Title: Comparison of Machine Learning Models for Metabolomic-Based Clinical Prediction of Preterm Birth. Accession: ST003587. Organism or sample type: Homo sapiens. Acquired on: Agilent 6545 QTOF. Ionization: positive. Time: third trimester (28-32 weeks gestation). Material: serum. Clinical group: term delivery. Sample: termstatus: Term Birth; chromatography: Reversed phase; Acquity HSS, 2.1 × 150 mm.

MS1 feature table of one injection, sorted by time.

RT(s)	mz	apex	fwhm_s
328	241.104	4.0e3	4
329	279.119	2.2e3	10
329	312.177	1.2e3	4
329	241.203	1.0e3	4
329	386.240	8.0e2	3
329	287.145	3.4e3	4
329	213.049	9.4e2	4
329	400.288	8.0e2	7
329	282.205	2.9e3	4
329	123.080	2.3e3	4
329	224.134	8.7e2	7
330	191.067	5.9e3	4
330	249.145	1.2e3	4
330	273.168	3.6e3	4
330	171.101	1.4e3	12
330	309.166	2.4e3	8
330	491.245	1.5e3	4
330	139.006	1.2e3	3
330	282.167	9.1e2	5
330	165.066	7.9e2	4
331	227.125	5.3e3	4
331	262.237	4.3e3	3
331	134.546	2.8e3	3
331	233.075	2.4e3	3
331	227.059	2.3e3	3
331	284.219	1.1e3	4
331	180.033	8.5e2	4
331	268.085	8.1e2	3
331	125.096	9.5e2	13
331	516.282	7.3e2	3
331	406.247	1.9e3	10
331	191.115	1.5e3	7
331	125.541	1.5e3	13
332	211.093	4.0e3	4
332	309.130	2.6e3	5
332	567.333	2.3e3	6
332	272.154	9.8e2	10
332	345.187	1.9e3	10
332	497.307	8.4e2	5
333	234.205	2.3e3	3
333	375.197	1.6e3	9
333	216.195	1.3e3	3
333	277.102	1.0e3	6
333	233.137	7.2e2	4
333	215.127	1.8e3	5
333	537.286	7.6e2	7
333	156.560	8.8e2	4
334	101.059	1.5e3	6
334	235.153	1.5e3	6
334	268.152	1.0e3	3
334	234.993	7.9e2	5
335	283.151	2.7e3	11
335	217.989	1.0e3	4
335	160.991	5.6e3	3
335	202.017	3.1e3	3
335	159.065	8.1e2	3
335	197.115	2.3e3	5
335	208.034	1.9e3	3
335	305.098	1.4e3	4
335	247.057	1.2e3	3
335	231.170	1.0e3	5
336	206.114	1.8e3	4
336	331.150	3.9e3	3
336	329.155	1.5e3	12
336	223.130	3.3e3	10
336	267.120	3.1e3	13
337	611.359	1.4e3	6
337	312.149	1.4e3	14
337	299.145	1.1e3	13
337	285.166	3.8e3	3
337	535.270	1.1e3	4
337	155.106	1.0e3	7
337	313.125	7.6e2	4
337	351.109	7.3e2	3
337	444.314	7.3e2	8
337	237.145	3.0e3	4
338	271.114	4.3e3	5
338	221.078	3.9e3	3
338	99.080	1.5e3	4
338	238.142	1.5e3	3
338	217.081	4.3e3	5
338	131.001	3.3e3	4
338	210.102	3.3e3	2
338	135.554	2.6e3	3
338	213.110	2.3e3	6
338	235.093	1.5e3	6
338	292.069	1.4e3	4
338	126.548	1.3e3	6
338	191.128	9.7e2	3
338	275.079	3.3e3	3
338	450.273	1.7e3	9
338	172.027	1.3e3	4
338	211.064	1.0e3	5
338	127.112	8.4e2	6
338	188.000	8.3e2	4
338	201.096	8.1e2	3
338	71.085	7.4e2	4
339	208.130	3.6e3	8
339	109.101	2.0e3	6
339	186.221	1.2e3	4
339	167.117	1.1e3	5
339	303.119	1.4e3	3
339	265.140	2.9e3	8
339	337.124	8.3e2	5
339	105.033	7.7e2	3
340	307.150	4.0e3	6
340	275.100	2.5e3	3
340	419.223	1.9e3	9
340	291.117	1.6e3	6
340	315.104	9.5e2	6
340	191.031	1.1e3	4
340	122.096	9.9e2	10
341	177.088	2.0e3	6
341	234.111	1.8e3	4
341	235.130	1.5e3	4
341	339.185	7.3e2	8
341	257.098	1.0e3	20
342	198.148	3.7e3	3
342	205.083	2.7e3	9
342	494.300	1.6e3	7
342	243.156	1.0e3	7
342	180.107	8.5e2	5
343	475.205	7.7e2	3
343	123.057	8.1e2	4
343	207.158	4.8e3	3
343	239.125	2.9e3	5
343	233.200	1.4e3	4
343	224.185	9.8e2	4
343	488.341	7.6e2	7
344	199.094	1.0e3	8
344	177.127	9.1e2	3
344	423.197	8.9e2	4
344	287.145	3.0e3	10
344	267.155	2.1e3	5
344	192.065	1.0e3	4
344	176.070	8.9e2	3
345	250.141	1.8e3	4
345	228.159	1.1e3	4
345	278.173	7.7e2	4
345	249.145	7.3e2	6
345	253.140	2.2e3	12
345	463.249	1.5e3	9
346	296.184	7.3e2	16
346	224.126	5.0e3	3
346	397.146	2.2e3	5
346	245.174	1.5e3	3
346	310.200	1.2e3	5
346	174.091	2.3e3	6
347	301.117	2.1e3	4
347	393.178	1.8e3	6
347	155.046	1.6e3	4
347	210.112	3.4e3	3
347	387.129	8.6e2	2
347	361.202	8.0e2	7
347	241.140	1.1e3	14
347	246.094	1.1e3	4
347	311.109	7.2e2	6
348	309.226	3.2e3	7
348	301.161	2.0e3	11
348	343.135	1.6e3	4
348	167.107	8.8e2	7
348	169.086	8.6e2	13
348	309.129	2.9e3	3
348	216.159	8.4e2	4
349	269.098	2.7e3	6
349	274.140	1.9e3	3
350	251.088	2.3e3	8
350	206.114	1.8e3	3
350	229.078	1.4e3	4
350	156.068	9.4e2	5
350	86.517	8.8e2	6
351	235.092	2.9e3	5
351	188.000	2.9e3	4
351	247.085	2.8e3	3
351	191.128	2.7e3	3
351	71.085	2.7e3	5
351	281.097	2.0e3	4
351	405.205	2.0e3	3
351	155.038	1.5e3	4
351	112.990	1.2e3	5
351	223.048	8.1e2	4
351	292.069	4.5e3	5
351	482.189	4.2e3	3
351	434.158	3.1e3	3
351	202.112	1.9e3	3
351	212.098	1.7e3	3
351	218.087	1.6e3	3
351	295.114	1.5e3	4
351	343.066	1.3e3	4
351	337.092	9.8e2	3
351	321.123	9.2e2	3
351	291.050	9.0e2	4
351	297.061	8.7e2	4
351	419.195	8.4e2	3
351	172.027	5.2e3	5
351	291.119	1.7e3	5
351	219.098	1.6e3	7
351	297.169	1.2e3	3
351	290.043	9.7e2	6
351	425.211	9.2e2	3
352	251.124	1.9e3	17
352	507.275	1.2e3	9
352	156.050	7.8e2	5
352	203.066	3.1e3	3
352	161.064	1.9e3	5
352	289.146	7.5e2	2
352	237.109	2.6e3	7
352	351.134	2.4e3	3
352	136.056	1.7e3	5
352	194.088	1.1e3	3
353	345.187	1.4e3	10
353	581.349	3.9e3	7
354	259.151	2.4e3	3
354	367.134	8.8e2	4
354	141.091	8.2e2	5
354	281.171	7.4e2	9
354	179.598	1.6e3	3
355	214.075	1.2e3	4
355	84.538	9.2e2	3
355	105.051	2.0e3	3
355	363.272	1.9e3	3
355	224.162	9.1e2	3
356	229.141	3.7e3	4
356	355.125	5.3e3	3
356	301.117	1.5e3	4
356	279.156	1.4e3	13
356	551.301	1.0e3	8
356	222.146	9.1e2	3
357	285.166	4.7e3	4
357	625.375	2.5e3	7
357	343.172	1.5e3	7
357	179.104	5.3e3	4
357	211.095	1.3e3	8
357	260.101	1.0e3	3
357	149.059	2.9e3	4
358	105.033	8.8e2	4
358	115.998	1.5e3	3
358	327.176	8.0e2	5
359	195.098	3.1e3	4
359	310.200	8.3e2	4
359	144.138	1.6e3	4
360	326.193	2.1e3	3
360	139.111	1.1e3	5
360	243.156	4.2e3	5
360	262.141	1.4e3	4
360	209.078	1.2e3	4
360	669.401	1.2e3	8
360	125.541	9.3e2	3
361	217.081	8.5e2	9
361	283.114	1.4e3	5
361	318.130	7.4e2	4
362	295.150	2.7e3	7
362	265.188	1.6e3	3
362	346.195	1.1e3	9
362	389.213	7.3e2	13
362	257.135	1.3e3	8
363	149.023	2.5e3	4
363	239.028	8.2e2	3
363	368.208	1.3e3	7
364	181.122	3.3e3	4
364	352.172	1.2e3	4
364	142.122	8.9e2	6
365	111.080	2.1e3	4
365	321.129	8.5e2	5
365	247.129	8.2e2	5
365	177.148	8.0e2	4
365	341.156	9.4e2	8
365	223.093	1.7e3	5
365	261.107	1.6e3	5
365	387.197	1.5e3	6
365	313.161	1.3e3	5
365	167.106	1.1e3	5
366	235.130	3.1e3	10
366	247.153	1.8e3	4
366	296.183	1.6e3	6
366	317.192	1.4e3	3
366	291.117	2.7e3	4
366	163.567	1.9e3	4
366	285.100	9.6e2	4
366	369.150	2.7e3	6
366	236.126	1.5e3	4
367	143.054	1.6e3	3
367	257.117	9.4e2	4
367	157.084	9.9e2	8
367	337.124	7.9e2	5
367	172.133	1.5e3	3
368	289.140	1.7e3	4
368	390.221	1.2e3	7
368	194.115	8.4e2	4
368	433.239	8.0e2	12
368	271.150	4.6e3	4
368	231.060	1.2e3	3
368	255.120	3.6e3	4
368	253.140	2.2e3	9
368	287.146	1.0e3	7
368	192.100	9.8e2	3
369	185.117	1.6e3	4
369	141.554	2.1e3	4
369	339.176	1.8e3	5
369	263.124	1.6e3	9
369	164.107	1.2e3	3
369	277.104	7.5e2	4
370	301.161	1.4e3	8
370	412.234	9.5e2	7
370	287.181	2.3e3	7
371	552.341	1.5e3	8
371	285.095	3.3e3	3
371	208.094	1.6e3	3
371	251.161	1.0e3	5
371	125.095	9.3e2	5
371	234.986	8.8e2	3
372	232.989	1.5e3	4
372	227.059	8.9e2	4
372	256.967	8.3e2	2
372	171.102	8.1e2	5
372	347.158	2.5e3	4
372	147.080	1.5e3	5
372	254.971	1.2e3	4
372	325.160	8.0e2	10
372	211.093	2.8e3	4
372	233.075	1.7e3	3
372	134.546	1.2e3	4
372	477.265	1.0e3	9
373	318.130	1.2e3	3
373	431.223	8.4e2	8
374	312.178	9.7e2	5
374	361.217	7.5e2	4
374	596.367	1.3e3	9
374	302.231	1.3e3	3
374	241.141	1.1e3	8
374	434.246	7.6e2	9
375	595.365	5.5e3	8
375	236.128	1.3e3	3
376	305.134	1.3e3	11
376	237.109	4.7e3	4
376	521.291	1.0e3	9
377	231.098	1.6e3	9
377	260.125	7.6e2	4
377	205.131	1.2e3	4
377	291.203	9.5e2	4
378	355.171	1.1e3	4
378	205.083	3.9e3	4
378	264.156	2.6e3	4
379	639.391	3.7e3	8
379	565.317	1.0e3	9
379	321.130	7.9e2	5
379	275.124	1.0e3	5
379	267.120	5.1e3	4
379	303.119	4.4e3	4
379	242.175	2.5e3	3
379	281.135	2.1e3	6
379	291.119	1.5e3	5
379	105.033	1.2e3	4
379	227.126	1.0e3	14
380	255.120	3.6e3	4
380	223.093	3.3e3	4
380	303.083	1.2e3	3
380	261.109	5.2e3	4
380	285.166	1.4e3	5
380	247.129	1.2e3	6
380	302.031	8.9e2	3
380	499.249	3.3e3	3
380	341.156	2.3e3	4
380	247.094	1.2e3	4
381	155.106	7.6e2	5
381	353.202	1.9e3	9
381	363.215	1.3e3	3
382	683.417	2.0e3	8
382	609.343	8.3e2	8
382	340.208	7.8e2	3
382	208.075	1.0e3	4
382	209.114	5.7e3	4
382	299.145	2.0e3	4
382	133.557	7.8e2	4
383	222.146	5.7e3	8
383	230.174	1.9e3	3
383	279.156	2.3e3	14
383	333.129	1.3e3	4
383	323.145	8.6e2	19
383	212.164	2.7e3	3
383	235.094	2.1e3	4
383	113.559	9.0e2	3
384	375.216	2.0e3	9
384	727.442	8.8e2	9
384	190.086	9.3e2	4
385	375.717	8.2e2	9
385	242.115	9.0e2	4
386	397.229	1.9e3	9
386	252.123	1.8e3	4
386	285.130	1.3e3	4
386	155.038	9.0e2	3
386	293.194	8.7e2	6
386	202.082	8.4e2	4
386	134.096	3.3e3	4
386	203.110	9.3e2	7
387	329.155	9.3e2	9
387	369.150	4.4e3	4
387	293.135	3.1e3	8
387	397.731	9.2e2	8
387	367.267	9.1e2	7
